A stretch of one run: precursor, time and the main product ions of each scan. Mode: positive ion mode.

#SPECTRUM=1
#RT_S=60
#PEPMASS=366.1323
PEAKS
(347.123,157)  (306.970,104)  (303.023,163)  (299.855,104)  (291.052,137)
(270.077,222)  (263.084,111)  (244.099,131)  (243.099,235)  (234.076,209)
(233.082,999)  (209.077,104)  (192.889,144)  (157.081,255)  (151.038,229)
(149.050,137)  (101.012,170)  (90.058,150)  (85.097,150)
END

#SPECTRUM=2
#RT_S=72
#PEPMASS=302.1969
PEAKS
(302.195,999)  (296.904,56)  (295.048,73)  (277.044,46)  (265.142,48)
(247.087,46)  (242.070,58)  (241.061,66)  (238.985,56)  (234.992,106)
(227.988,71)  (221.056,124)  (207.131,43)  (189.009,46)  (175.014,111)
(159.074,48)  (151.037,76)  (142.930,51)  (128.062,61)  (117.063,66)
(102.088,63)  (83.077,83)
END

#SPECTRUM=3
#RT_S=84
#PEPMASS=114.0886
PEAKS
(114.089,999)  (100.940,60)  (90.944,133)
END

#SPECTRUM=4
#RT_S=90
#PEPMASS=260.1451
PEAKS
(255.902,125)  (244.115,204)  (243.031,164)  (231.072,164)  (228.004,177)
(219.069,184)  (219.039,131)  (215.031,223)  (202.079,171)  (180.093,453)
(180.070,217)  (171.085,565)  (170.973,125)  (164.921,237)  (147.981,191)
(143.108,999)  (136.938,204)  (132.097,164)  (129.017,204)  (125.093,401)
(115.033,145)  (105.027,145)
END

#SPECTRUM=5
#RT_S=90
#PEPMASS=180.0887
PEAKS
(180.089,859)  (177.042,48)  (172.084,48)  (171.085,999)  (171.031,37)
(169.093,54)  (168.902,61)  (165.067,50)  (153.088,35)  (144.060,156)
(143.106,158)  (137.058,54)  (125.093,48)  (118.041,67)  (112.989,65)
END

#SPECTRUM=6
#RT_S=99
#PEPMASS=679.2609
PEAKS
(622.043,36)  (571.900,41)  (569.458,33)  (553.125,49)  (530.836,36)
(529.626,30)  (488.922,33)  (434.955,43)  (433.457,43)  (414.700,31)
(411.212,29)  (370.107,40)  (369.042,29)  (366.142,126)  (366.081,36)
(365.136,999)  (340.084,34)  (338.108,72)  (337.103,442)  (300.850,29)
(262.888,47)  (144.099,34)
END

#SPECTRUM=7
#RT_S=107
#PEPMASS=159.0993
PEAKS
(159.100,187)  (155.011,27)  (153.953,107)  (148.943,38)  (146.958,74)
(141.960,30)  (141.089,999)  (130.085,30)  (128.949,87)  (126.038,27)
(126.008,27)  (123.077,70)  (117.960,26)  (116.978,21)  (113.961,26)
(113.093,29)  (99.078,21)  (97.061,241)  (95.083,60)  (85.026,30)
END

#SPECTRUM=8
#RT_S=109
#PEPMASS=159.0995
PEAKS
(159.101,70)  (153.955,58)  (145.944,67)  (142.089,88)  (141.952,70)
(141.088,999)  (140.829,65)  (135.942,79)  (124.997,58)  (123.079,146)
(113.095,86)  (106.987,104)  (105.931,63)  (97.059,313)  (89.937,70)
END

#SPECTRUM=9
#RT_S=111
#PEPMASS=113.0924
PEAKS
(98.972,999)
END

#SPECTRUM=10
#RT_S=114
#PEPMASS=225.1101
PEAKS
(225.110,999)  (221.027,70)  (214.063,61)  (208.051,76)  (207.998,67)
(203.058,118)  (200.974,64)  (197.010,58)  (194.046,109)  (190.952,55)
(185.983,94)  (183.066,128)  (181.047,55)  (177.113,118)  (173.112,64)
(165.054,58)  (164.988,100)  (161.135,76)  (149.058,82)  (136.933,67)
(111.080,70)  (109.096,79)
END

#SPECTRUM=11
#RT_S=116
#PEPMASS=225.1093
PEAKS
(225.111,999)  (212.081,51)  (207.141,47)  (207.042,59)  (202.050,49)
(200.963,39)  (193.050,75)  (189.127,49)  (189.039,41)  (184.973,47)
(181.053,59)  (169.038,47)  (161.107,55)  (152.069,49)  (151.109,51)
(139.104,61)  (139.072,43)  (136.927,39)  (125.054,75)  (123.066,39)
(116.037,49)  (105.030,55)
END

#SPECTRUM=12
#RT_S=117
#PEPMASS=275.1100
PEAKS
(275.112,999)  (259.116,189)  (258.139,48)  (252.972,74)  (245.115,65)
(241.048,67)  (234.950,53)  (232.178,60)  (214.132,38)  (204.073,69)
(188.105,65)  (187.047,86)  (154.985,62)  (153.090,43)  (137.093,50)
(128.073,41)  (119.041,46)
END

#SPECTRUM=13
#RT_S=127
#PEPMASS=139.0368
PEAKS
(139.037,999)  (111.044,127)  (95.084,73)  (93.066,40)  (80.053,41)
END

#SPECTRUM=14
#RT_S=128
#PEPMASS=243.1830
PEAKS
(243.182,999)  (224.168,7)  (224.095,7)  (219.022,6)  (211.084,5)
(199.096,5)  (193.140,8)  (153.019,6)  (152.055,7)  (143.003,5)
(129.105,7)  (128.105,18)  (125.092,8)  (124.117,24)  (123.113,96)
(103.092,8)  (102.088,261)  (101.018,5)  (95.082,9)  (84.079,12)
(81.067,22)
END

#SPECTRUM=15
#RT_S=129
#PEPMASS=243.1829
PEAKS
(243.184,999)  (219.034,21)  (207.020,23)  (202.025,25)  (201.977,21)
(199.040,36)  (193.136,43)  (185.106,20)  (184.170,18)  (170.057,22)
(169.048,23)  (167.071,30)  (162.099,18)  (139.033,21)  (129.098,18)
(125.096,23)  (123.113,193)  (107.081,18)  (103.092,48)  (102.087,278)
(85.059,39)  (81.065,28)
END

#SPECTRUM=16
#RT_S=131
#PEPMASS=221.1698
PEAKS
(221.168,999)  (206.104,55)  (205.120,44)  (192.046,64)  (185.077,101)
(178.043,83)  (177.090,68)  (174.960,42)  (168.076,86)  (167.080,132)
(141.087,75)  (139.071,112)  (136.100,75)  (127.040,70)  (123.112,143)
(123.042,50)  (121.093,55)  (103.060,44)  (102.088,364)  (96.087,50)
END

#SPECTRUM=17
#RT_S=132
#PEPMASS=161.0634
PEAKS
(161.064,999)  (151.070,51)  (139.982,73)  (139.050,58)  (133.053,45)
(131.975,52)  (126.042,109)  (125.057,54)  (105.032,51)
END

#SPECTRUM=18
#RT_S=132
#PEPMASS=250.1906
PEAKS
(250.190,999)  (229.131,47)  (228.068,58)  (222.153,45)  (203.064,59)
(202.104,252)  (201.153,45)  (200.144,904)  (196.166,45)  (194.127,45)
(191.064,43)  (190.053,61)  (180.998,45)  (180.131,172)  (178.019,45)
(149.101,43)  (149.033,50)  (144.059,56)  (131.087,51)  (123.113,64)
(116.105,61)  (105.036,55)
END

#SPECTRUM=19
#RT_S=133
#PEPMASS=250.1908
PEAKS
(250.190,999)  (233.134,114)  (228.043,66)  (222.155,66)  (215.019,82)
(205.139,96)  (202.106,148)  (200.147,915)  (197.120,116)  (193.137,66)
(193.091,61)  (191.059,64)  (187.069,64)  (180.126,68)  (161.097,102)
(155.067,77)  (148.152,80)  (123.110,82)  (117.959,73)  (116.101,248)
(99.036,84)  (81.066,116)
END

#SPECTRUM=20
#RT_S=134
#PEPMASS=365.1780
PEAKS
(365.179,999)  (363.203,24)  (348.172,21)  (348.124,22)  (347.169,273)
(344.106,24)  (342.213,24)  (324.206,29)  (313.098,23)  (308.292,22)
(288.928,21)  (285.116,23)  (277.132,29)  (254.130,22)  (249.113,39)
(243.096,28)  (236.017,27)  (219.066,24)  (213.019,24)  (204.075,22)
(167.065,27)  (153.085,23)
END

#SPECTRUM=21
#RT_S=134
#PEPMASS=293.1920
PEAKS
(293.192,999)  (273.082,82)  (272.115,79)  (265.145,91)  (259.093,97)
(256.065,82)  (244.146,94)  (243.146,515)  (235.045,85)  (227.137,85)
(223.133,230)  (202.108,548)  (193.137,272)  (165.059,79)  (162.079,85)
(152.115,88)  (145.049,124)  (144.092,121)  (136.071,109)  (129.090,115)
(124.117,97)  (95.081,97)
END

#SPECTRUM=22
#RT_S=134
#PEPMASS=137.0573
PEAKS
(137.058,999)  (122.024,50)  (112.042,106)
END

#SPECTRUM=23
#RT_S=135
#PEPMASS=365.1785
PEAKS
(365.177,999)  (363.255,28)  (363.221,51)  (363.163,113)  (348.172,65)
(347.170,289)  (336.099,40)  (295.094,27)  (291.055,27)  (268.072,29)
(263.104,26)  (248.126,29)  (244.060,28)  (243.105,41)  (241.052,34)
(218.992,25)  (193.986,28)  (185.046,34)  (182.054,26)  (177.043,26)
(157.118,53)  (151.034,25)
END

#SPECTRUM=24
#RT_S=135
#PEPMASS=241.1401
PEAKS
(241.140,999)  (237.040,41)  (235.047,49)  (226.167,44)  (223.126,39)
(223.095,40)  (203.063,41)  (187.062,39)  (185.987,41)  (182.077,36)
(182.061,37)  (177.084,49)  (164.084,36)  (163.109,41)  (163.082,39)
(156.077,36)  (155.106,36)  (155.067,39)  (128.032,41)  (125.064,40)
(123.116,41)  (81.065,43)
END

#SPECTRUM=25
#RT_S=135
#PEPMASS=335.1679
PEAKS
(335.168,999)  (333.144,90)  (326.153,64)  (313.089,69)  (304.152,130)
(303.144,624)  (268.075,62)  (266.083,126)  (223.061,66)  (219.137,76)
(206.052,71)  (194.053,64)  (177.050,59)  (168.082,57)  (168.064,95)
(167.069,536)  (150.061,88)  (149.061,90)  (145.084,145)  (140.077,57)
(137.056,66)  (105.032,71)
END

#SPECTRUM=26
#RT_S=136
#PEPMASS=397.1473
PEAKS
(397.152,999)  (395.150,96)  (395.128,78)  (373.201,65)  (343.130,78)
(256.999,68)  (249.087,63)  (238.106,106)  (237.105,65)  (234.085,106)
(213.078,98)  (209.076,103)  (209.045,83)  (206.086,73)  (204.083,68)
(197.080,75)  (176.069,78)  (170.058,78)  (167.091,88)  (155.065,68)
(115.039,98)  (93.028,91)
END

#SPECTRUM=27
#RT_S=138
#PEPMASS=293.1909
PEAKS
(293.190,999)  (285.198,23)  (284.177,24)  (282.104,30)  (282.073,30)
(275.097,32)  (274.076,45)  (251.072,24)  (241.159,38)  (219.087,29)
(206.136,23)  (203.109,124)  (202.104,342)  (202.057,24)  (195.103,41)
(193.137,559)  (184.046,50)  (145.046,156)  (139.035,36)  (123.113,137)
(102.087,160)  (81.064,36)
END

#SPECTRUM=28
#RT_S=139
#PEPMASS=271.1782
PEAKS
(271.177,999)  (258.169,372)  (230.859,56)  (226.093,56)  (213.069,67)
(211.080,74)  (203.108,53)  (202.106,318)  (193.072,56)  (181.051,62)
(171.127,191)  (162.072,58)  (161.994,58)  (141.091,58)  (140.145,107)
(127.073,54)  (123.110,107)  (123.008,64)  (115.039,84)  (99.039,51)
(82.068,62)  (81.065,118)
END

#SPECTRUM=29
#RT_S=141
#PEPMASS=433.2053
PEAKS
(433.205,999)  (431.340,8)  (431.235,8)  (395.269,8)  (304.085,16)
(303.086,165)  (280.076,15)  (269.178,8)  (255.056,8)  (243.044,11)
(239.100,8)  (233.090,26)  (201.040,8)  (194.066,8)  (193.100,8)
(181.045,7)  (153.051,15)  (152.052,9)  (151.041,25)  (149.057,9)
(93.022,8)  (85.028,11)
END

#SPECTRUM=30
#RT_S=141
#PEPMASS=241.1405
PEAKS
(241.139,999)  (239.035,30)  (223.135,49)  (211.038,29)  (207.144,101)
(193.137,34)  (189.123,29)  (181.089,29)  (179.104,56)  (171.119,29)
(168.098,33)  (165.091,38)  (146.100,31)  (141.082,33)  (137.097,31)
(126.053,300)  (121.088,30)  (105.030,41)  (101.060,37)  (99.039,34)
(96.087,28)  (87.074,39)
END

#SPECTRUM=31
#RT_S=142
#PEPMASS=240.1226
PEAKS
(240.123,999)  (223.129,30)  (223.105,30)  (221.160,21)  (197.076,21)
(196.142,17)  (195.063,40)  (181.082,17)  (179.037,19)  (176.042,27)
(171.122,20)  (165.086,35)  (164.059,22)  (163.075,20)  (158.097,16)
(157.085,20)  (145.097,16)  (139.038,20)  (137.055,26)  (130.048,19)
(126.051,202)  (89.056,17)
END

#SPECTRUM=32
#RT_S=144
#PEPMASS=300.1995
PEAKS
(300.199,999)  (250.156,430)  (245.146,185)  (230.141,98)  (217.123,62)
(216.121,265)  (206.145,51)  (202.107,508)  (200.146,322)  (193.137,484)
(184.138,47)  (181.049,55)  (176.094,107)  (159.063,94)  (147.042,51)
(145.044,77)  (143.091,157)  (124.117,64)  (123.114,162)  (123.073,55)
(115.040,58)  (86.091,67)
END

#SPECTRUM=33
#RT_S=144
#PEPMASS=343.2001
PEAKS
(343.200,942)  (341.243,35)  (341.174,23)  (326.094,27)  (325.093,54)
(319.229,25)  (307.075,37)  (284.183,77)  (244.148,35)  (243.147,523)
(228.127,41)  (203.113,60)  (202.106,999)  (181.049,375)  (163.075,148)
(162.074,68)  (155.069,31)  (145.047,158)  (124.116,38)  (123.115,319)
(105.032,25)  (81.065,23)
END

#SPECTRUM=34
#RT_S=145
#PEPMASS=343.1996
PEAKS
(343.199,999)  (341.191,63)  (341.163,77)  (326.096,70)  (325.095,104)
(324.213,108)  (284.189,88)  (244.145,66)  (243.146,380)  (203.111,77)
(202.107,802)  (199.057,76)  (182.049,48)  (181.046,691)  (164.075,54)
(163.073,530)  (162.077,102)  (161.052,47)  (145.047,94)  (140.045,56)
(123.114,161)  (105.028,57)
END

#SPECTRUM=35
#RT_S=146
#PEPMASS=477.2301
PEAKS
(477.231,999)  (475.302,28)  (455.158,13)  (423.145,14)  (417.147,13)
(393.124,15)  (375.098,16)  (359.113,46)  (343.058,12)  (327.068,17)
(325.068,22)  (307.048,14)  (295.106,15)  (283.163,20)  (276.849,14)
(271.022,16)  (265.138,24)  (238.071,12)  (218.980,12)  (213.086,12)
(133.049,16)  (87.045,16)
END

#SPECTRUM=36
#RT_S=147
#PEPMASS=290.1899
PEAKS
(290.187,663)  (271.163,140)  (246.166,448)  (244.146,244)  (243.146,388)
(228.161,152)  (228.121,144)  (224.154,272)  (223.819,603)  (202.104,999)
(193.138,791)  (182.069,140)  (173.129,260)  (162.077,148)  (161.060,140)
(154.120,607)  (145.047,208)  (128.102,180)  (127.056,164)  (123.111,252)
(102.087,312)  (85.060,200)
END

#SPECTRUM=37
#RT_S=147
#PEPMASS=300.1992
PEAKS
(300.199,727)  (250.157,33)  (245.116,26)  (242.136,30)  (234.183,29)
(216.123,221)  (206.145,28)  (203.110,37)  (203.066,29)  (202.106,269)
(194.142,60)  (193.138,999)  (191.103,22)  (165.111,39)  (159.061,78)
(145.043,35)  (123.113,196)  (123.091,30)  (115.035,30)  (103.090,23)
(102.087,137)
END

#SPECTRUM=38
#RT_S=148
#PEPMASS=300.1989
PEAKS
(300.199,655)  (298.171,48)  (285.057,23)  (284.181,28)  (282.124,21)
(281.132,21)  (247.085,22)  (242.134,42)  (217.124,57)  (216.125,164)
(206.146,29)  (203.110,23)  (202.108,361)  (194.141,79)  (193.138,999)
(181.052,38)  (159.058,36)  (145.048,27)  (123.114,150)  (123.078,20)
(103.093,31)  (102.088,147)
END

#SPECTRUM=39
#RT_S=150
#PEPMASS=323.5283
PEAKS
(307.142,79)  (305.144,76)  (305.071,44)  (290.098,45)  (263.125,49)
(256.824,190)  (256.155,61)  (244.143,102)  (243.144,212)  (228.068,58)
(202.107,999)  (195.047,45)  (190.124,94)  (183.100,45)  (182.100,48)
(181.082,66)  (177.090,42)  (145.047,248)  (143.092,229)  (123.114,276)
(87.041,50)  (81.065,49)
END

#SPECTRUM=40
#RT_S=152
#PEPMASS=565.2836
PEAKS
(565.282,999)  (563.136,115)  (388.143,6)  (366.092,5)  (365.084,11)
(338.107,6)  (337.106,19)  (249.075,5)  (181.050,9)
END

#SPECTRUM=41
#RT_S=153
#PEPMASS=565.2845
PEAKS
(565.283,999)  (563.170,203)  (562.347,12)  (503.299,28)  (365.132,16)
(365.081,22)  (337.105,68)  (337.058,13)  (325.162,20)  (323.148,48)
(321.140,16)  (318.112,25)  (307.153,15)  (305.138,13)  (271.127,14)
(267.157,37)  (251.123,14)  (251.078,11)  (227.085,16)  (219.065,12)
(181.051,27)  (133.086,13)
END

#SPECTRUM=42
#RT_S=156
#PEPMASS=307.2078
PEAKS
(307.207,999)  (305.146,188)  (281.093,114)  (251.132,105)  (235.130,126)
(223.797,126)  (216.123,347)  (203.109,170)  (202.106,260)  (200.148,829)
(181.046,93)  (179.068,99)  (172.122,102)  (167.100,120)  (150.109,218)
(149.056,117)  (145.099,99)  (124.114,96)  (123.115,129)  (116.105,371)
(115.035,99)  (85.022,96)
END

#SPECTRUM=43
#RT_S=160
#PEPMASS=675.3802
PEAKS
(675.379,999)  (673.365,130)  (544.205,94)  (449.963,71)  (437.238,73)
(393.205,89)  (365.136,486)  (363.172,104)  (351.194,101)  (349.180,92)
(345.167,73)  (337.107,257)  (296.132,68)  (261.133,71)  (222.117,89)
(221.140,74)  (181.049,129)  (177.110,183)  (157.088,81)  (155.070,213)
(133.083,485)  (89.056,92)
END

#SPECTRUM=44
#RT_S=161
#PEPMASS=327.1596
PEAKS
(327.164,510)  (325.194,530)  (325.163,383)  (296.137,106)  (295.136,209)
(265.078,121)  (256.824,195)  (203.109,135)  (202.108,141)  (199.125,131)
(190.123,129)  (188.105,113)  (181.049,110)  (166.092,139)  (163.072,686)
(151.075,127)  (144.075,131)  (138.065,172)  (137.058,999)  (133.082,162)
(133.063,547)  (89.055,209)
END

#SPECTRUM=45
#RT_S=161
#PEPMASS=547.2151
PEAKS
(547.216,999)  (545.265,48)  (545.204,68)  (544.182,43)  (485.193,44)
(415.136,53)  (365.148,42)  (337.104,417)  (335.159,52)  (323.184,51)
(323.146,77)  (307.150,215)  (305.139,81)  (293.138,50)  (268.151,53)
(267.154,65)  (265.106,89)  (233.119,41)  (233.068,56)  (217.153,73)
(181.051,69)  (145.079,43)
END

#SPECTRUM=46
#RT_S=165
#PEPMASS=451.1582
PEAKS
(451.157,999)  (449.234,39)  (449.184,20)  (448.735,61)  (448.656,20)
(448.229,85)  (373.126,15)  (345.088,18)  (334.103,15)  (300.149,15)
(272.167,17)  (271.148,15)  (267.158,43)  (265.146,17)  (246.127,18)
(243.073,21)  (225.126,17)  (224.133,14)  (205.087,17)  (167.067,21)
(147.077,15)  (121.062,16)
END

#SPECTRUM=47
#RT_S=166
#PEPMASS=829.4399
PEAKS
(829.438,999)  (827.295,8)  (825.528,10)  (825.481,26)  (825.292,9)
(824.380,8)  (808.457,10)  (807.451,8)  (798.814,7)  (780.159,8)
(753.009,7)  (738.604,8)  (603.209,10)  (501.206,8)  (465.197,8)
(401.906,7)  (385.132,7)  (337.169,7)  (317.180,11)  (248.097,7)
(175.115,7)  (167.104,8)
END

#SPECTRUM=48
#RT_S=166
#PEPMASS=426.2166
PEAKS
(426.216,999)  (424.206,35)  (423.713,46)  (423.222,11)  (415.225,22)
(407.258,12)  (406.198,15)  (393.219,13)  (390.033,12)  (371.227,12)
(363.174,11)  (274.141,19)  (268.093,14)  (250.156,12)  (249.115,15)
(215.093,15)  (195.065,14)  (167.068,25)  (147.121,17)  (133.084,32)
(125.080,11)  (89.057,22)
END

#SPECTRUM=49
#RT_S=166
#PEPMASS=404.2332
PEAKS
(387.181,177)  (355.144,181)  (322.129,113)  (263.147,164)  (241.137,177)
(219.121,232)  (210.113,116)  (197.111,155)  (193.086,139)  (179.070,122)
(177.108,384)  (177.052,116)  (167.063,242)  (165.107,116)  (163.078,203)
(151.069,181)  (133.083,993)  (111.044,213)  (99.036,119)  (89.055,999)
(87.041,139)  (83.045,171)
END

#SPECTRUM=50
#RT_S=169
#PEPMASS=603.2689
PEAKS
(600.331,24)  (565.281,23)  (439.175,21)  (433.171,56)  (417.167,50)
(416.170,202)  (415.165,999)  (337.108,31)  (305.155,32)  (291.118,65)
(264.085,30)  (263.081,164)  (246.074,26)  (245.069,114)  (227.054,39)
(209.080,24)  (89.057,40)
END

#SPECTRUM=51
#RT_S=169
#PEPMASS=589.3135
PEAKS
(589.312,999)  (587.803,29)  (587.305,81)  (586.803,117)  (586.305,197)
(579.326,23)  (578.820,50)  (578.323,74)  (496.189,21)  (481.269,17)
(437.239,15)  (393.211,20)  (349.185,13)  (337.106,13)  (309.164,16)
(307.152,36)  (305.139,21)  (287.149,16)  (177.112,35)  (133.082,61)
(89.055,45)  (87.039,18)
END

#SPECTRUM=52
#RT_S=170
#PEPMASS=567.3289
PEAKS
(565.309,393)  (565.164,167)  (564.797,170)  (564.294,558)  (521.183,213)
(375.194,199)  (371.231,204)  (337.103,279)  (331.175,245)  (327.194,160)
(323.147,160)  (309.172,165)  (307.152,405)  (287.149,204)  (283.155,206)
(243.119,240)  (219.124,177)  (195.124,211)  (177.109,388)  (151.098,201)
(133.084,970)  (89.056,999)
END

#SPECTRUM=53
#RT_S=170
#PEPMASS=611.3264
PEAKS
(611.326,999)  (609.824,30)  (609.317,61)  (608.818,146)  (608.316,277)
(601.338,19)  (600.838,60)  (600.333,78)  (586.304,12)  (481.270,17)
(365.135,14)  (337.109,13)  (327.206,12)  (305.164,12)  (287.150,10)
(283.173,19)  (265.143,12)  (221.137,19)  (195.119,14)  (177.110,23)
(133.083,88)  (89.056,53)
END

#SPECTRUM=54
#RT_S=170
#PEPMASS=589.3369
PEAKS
(587.313,350)  (586.801,439)  (586.302,577)  (578.824,206)  (371.229,132)
(337.101,137)  (331.179,325)  (316.180,153)  (307.151,698)  (305.135,166)
(283.176,230)  (250.141,134)  (249.143,110)  (243.120,251)  (221.140,159)
(199.096,192)  (195.123,195)  (177.110,304)  (175.100,114)  (133.084,999)
(89.056,821)  (87.040,194)
END

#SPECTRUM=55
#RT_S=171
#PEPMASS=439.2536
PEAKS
(437.235,459)  (419.198,108)  (301.099,80)  (276.156,108)  (239.084,83)
(233.075,80)  (232.129,151)  (221.139,236)  (210.116,361)  (199.121,105)
(188.101,627)  (177.113,303)  (175.095,106)  (166.088,999)  (164.102,90)
(155.098,243)  (145.078,115)  (144.074,294)  (133.082,670)  (90.059,92)
(89.055,856)  (80.050,105)
END

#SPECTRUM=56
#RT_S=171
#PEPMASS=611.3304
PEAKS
(611.325,999)  (609.819,32)  (609.316,62)  (608.818,127)  (608.315,165)
(600.831,32)  (600.330,52)  (365.139,23)  (349.188,22)  (337.105,32)
(331.181,22)  (287.148,37)  (283.177,23)  (272.152,20)  (261.129,29)
(221.139,22)  (177.110,66)  (151.095,23)  (133.083,123)  (99.040,27)
(89.056,59)  (87.040,23)
END

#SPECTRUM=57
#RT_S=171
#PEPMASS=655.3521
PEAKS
(655.353,999)  (653.845,35)  (653.339,76)  (652.846,145)  (652.342,180)
(644.862,26)  (644.373,26)  (622.343,22)  (600.329,20)  (367.208,23)
(341.200,50)  (339.177,20)  (339.110,28)  (338.110,83)  (337.104,132)
(327.207,19)  (298.190,20)  (239.146,31)  (181.053,24)  (177.112,31)
(133.084,48)  (89.056,40)
END

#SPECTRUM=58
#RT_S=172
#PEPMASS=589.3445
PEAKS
(587.305,280)  (586.300,414)  (375.196,191)  (371.213,209)  (365.132,265)
(351.180,191)  (337.108,358)  (331.176,173)  (327.198,161)  (308.161,191)
(307.152,620)  (287.141,295)  (254.140,155)  (243.121,241)  (199.092,134)
(195.126,346)  (181.043,221)  (177.110,388)  (155.070,164)  (133.083,999)
(95.043,194)  (89.055,346)
END

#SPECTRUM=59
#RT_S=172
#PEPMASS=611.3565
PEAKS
(609.324,313)  (608.822,425)  (608.320,526)  (600.822,190)  (600.333,263)
(481.261,149)  (382.217,183)  (365.138,138)  (351.182,214)  (337.105,248)
(331.168,145)  (327.200,259)  (325.193,162)  (283.175,181)  (265.140,170)
(250.138,136)  (239.144,347)  (195.122,255)  (177.112,591)  (155.068,175)
(133.083,999)  (89.056,835)
END

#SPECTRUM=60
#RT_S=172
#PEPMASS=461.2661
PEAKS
(459.235,226)  (458.734,91)  (353.222,130)  (318.692,114)  (287.141,89)
(283.169,192)  (232.128,164)  (221.136,292)  (210.122,297)  (208.099,157)
(199.125,135)  (188.103,438)  (177.111,326)  (176.111,105)  (173.086,96)
(166.089,645)  (165.087,130)  (144.074,755)  (133.083,705)  (124.078,130)
(111.039,100)  (89.056,999)
END

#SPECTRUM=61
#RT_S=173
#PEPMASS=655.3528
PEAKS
(655.351,999)  (653.348,50)  (652.844,105)  (652.341,187)  (645.371,23)
(644.863,65)  (644.362,88)  (569.316,9)  (481.255,15)  (437.236,11)
(415.261,9)  (349.185,9)  (339.181,19)  (339.110,11)  (338.106,47)
(337.105,77)  (305.162,10)  (243.122,12)  (221.138,9)  (177.109,10)
(133.083,39)  (89.055,28)
END

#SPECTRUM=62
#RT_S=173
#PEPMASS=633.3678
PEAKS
(631.344,272)  (630.828,188)  (630.332,314)  (622.853,154)  (622.348,118)
(365.199,102)  (337.102,201)  (331.172,146)  (327.198,148)  (321.169,125)
(287.151,153)  (261.133,126)  (239.147,132)  (228.130,105)  (199.094,152)
(195.122,102)  (181.046,125)  (177.109,333)  (155.069,94)  (134.085,108)
(133.084,999)  (89.056,534)
END

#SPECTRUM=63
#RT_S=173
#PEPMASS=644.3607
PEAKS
(644.360,909)  (641.322,260)  (525.287,231)  (503.242,164)  (481.269,200)
(438.246,217)  (437.236,316)  (393.214,336)  (375.195,183)  (349.189,288)
(287.147,172)  (284.184,195)  (261.129,440)  (243.120,178)  (239.155,186)
(221.135,243)  (217.104,310)  (205.044,203)  (177.109,604)  (133.085,999)
(99.039,158)  (89.055,878)
END

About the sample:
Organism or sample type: Homo sapiens
Instrument: maXis
This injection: clinical group: healthy; material: skin
Title: DrugMetabolism
